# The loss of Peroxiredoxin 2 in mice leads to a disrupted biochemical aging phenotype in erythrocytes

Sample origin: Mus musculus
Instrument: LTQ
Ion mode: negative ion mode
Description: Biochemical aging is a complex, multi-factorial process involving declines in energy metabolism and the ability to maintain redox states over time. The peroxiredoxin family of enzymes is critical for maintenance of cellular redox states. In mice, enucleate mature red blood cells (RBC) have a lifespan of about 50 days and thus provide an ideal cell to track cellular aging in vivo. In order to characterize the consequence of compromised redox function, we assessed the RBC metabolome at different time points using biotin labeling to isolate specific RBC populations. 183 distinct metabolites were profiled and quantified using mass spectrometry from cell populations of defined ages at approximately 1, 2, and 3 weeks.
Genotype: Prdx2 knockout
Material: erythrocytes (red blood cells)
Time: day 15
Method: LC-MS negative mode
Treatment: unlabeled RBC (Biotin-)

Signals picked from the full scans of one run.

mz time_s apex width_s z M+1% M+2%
567.4 279 1.1e3 2 - - -
450.3 279 1.1e3 3 - - -
576.5 279 1.0e3 2 - - -
338.1 279 1.0e3 4 - - -
266.4 280 6.5e3 3 - - -
460.6 280 1.6e3 20 - - -
482.4 280 1.6e3 4 - - -
479.0 280 1.3e3 4 - - -
388.7 280 1.2e3 3 - - -
511.1 280 1.1e3 7 - - -
421.2 280 1.1e3 3 - - -
710.4 280 1.0e3 3 - - -
391.2 280 9.9e2 3 - - -
481.2 280 9.9e2 5 - - -
502.0 280 2.3e3 8 - - -
500.8 280 1.5e3 4 - - -
524.4 280 1.5e3 3 - - -
482.9 280 1.4e3 7 - - -
565.6 280 1.2e3 7 - - -
395.2 280 1.2e3 4 - - -
371.7 280 1.1e3 3 - - -
521.1 280 9.9e2 5 - - -
415.5 281 2.0e3 3 1 40 -
354.9 281 1.6e3 2 - - -
350.4 281 1.5e3 2 - - -
462.7 281 1.4e3 3 - - -
436.2 281 1.4e3 3 - - -
434.7 281 1.2e3 2 - - -
575.7 281 1.2e3 4 1 39 -
302.5 281 1.1e3 6 - - -
430.5 281 1.1e3 4 - - -
722.6 281 1.0e3 3 - - -
446.4 281 9.6e2 3 - - -
288.9 281 5.7e3 3 1 16 -
392.4 281 1.8e3 3 - - -
498.7 281 1.3e3 4 - - -
685.2 281 1.1e3 2 - - -
533.2 281 1.0e3 5 - - -
591.5 282 2.0e3 3 - - -
309.2 282 1.9e3 10 - - -
338.5 282 1.8e3 5 - - -
474.6 282 1.5e3 5 - - -
564.8 282 1.4e3 10 - - -
604.4 282 1.3e3 5 - - -
674.4 282 1.3e3 2 - - -
429.6 282 1.2e3 5 - - -
373.6 282 1.2e3 7 - - -
468.3 282 1.1e3 5 - - -
394.0 282 1.1e3 3 - - -
421.7 282 1.1e3 5 - - -
561.2 282 1.0e3 5 - - -
595.8 282 9.9e2 4 - - -
282.4 282 2.2e3 18 - - -
325.0 282 1.8e3 3 - - -
363.0 282 1.7e3 3 - - -
483.8 282 1.2e3 5 - - -
630.7 282 1.2e3 4 - - -
572.4 282 1.0e3 12 - - -
505.9 282 9.7e2 5 - - -
524.1 283 6.9e3 2 1 46 15
546.1 283 2.5e3 5 - - -
559.6 283 1.2e3 5 - - -
458.7 283 1.2e3 4 - - -
586.5 283 1.1e3 2 - - -
480.4 283 9.9e2 2 - - -
330.6 283 4.2e3 4 - - -
176.2 283 2.3e3 8 - - -
345.4 283 1.8e3 5 - - -
332.6 283 1.7e3 3 - - -
408.6 283 1.3e3 2 - - -
543.1 283 1.2e3 7 - - -
321.6 283 1.0e3 4 - - -
569.8 283 9.7e2 4 - - -
436.8 284 2.7e3 3 - - -
192.2 284 2.5e3 3 - - -
433.0 284 2.2e3 2 - - -
542.3 284 2.1e3 7 - - -
262.4 284 1.3e3 4 - - -
400.3 284 1.2e3 4 - - -
448.9 284 1.1e3 11 - - -
326.1 284 1.0e3 3 - - -
414.7 284 1.5e3 7 - - -
454.5 284 1.3e3 11 - - -
296.6 284 1.1e3 6 - - -
623.1 284 9.6e2 7 - - -
453.3 284 9.5e2 11 - - -
348.5 284 1.7e3 5 - - -
540.4 284 1.6e3 3 - - -
594.3 284 1.4e3 2 - - -
394.8 284 1.2e3 4 - - -
381.4 284 1.0e3 1 - - -
458.3 285 1.0e3 3 - - -
396.6 285 2.3e3 7 - - -
344.6 285 1.6e3 2 - - -
484.3 285 1.5e3 5 - - -
431.4 285 1.5e3 4 - - -
406.6 285 1.4e3 3 - - -
385.5 285 1.4e3 6 - - -
447.5 285 1.1e3 3 - - -
433.7 285 1.1e3 5 - - -
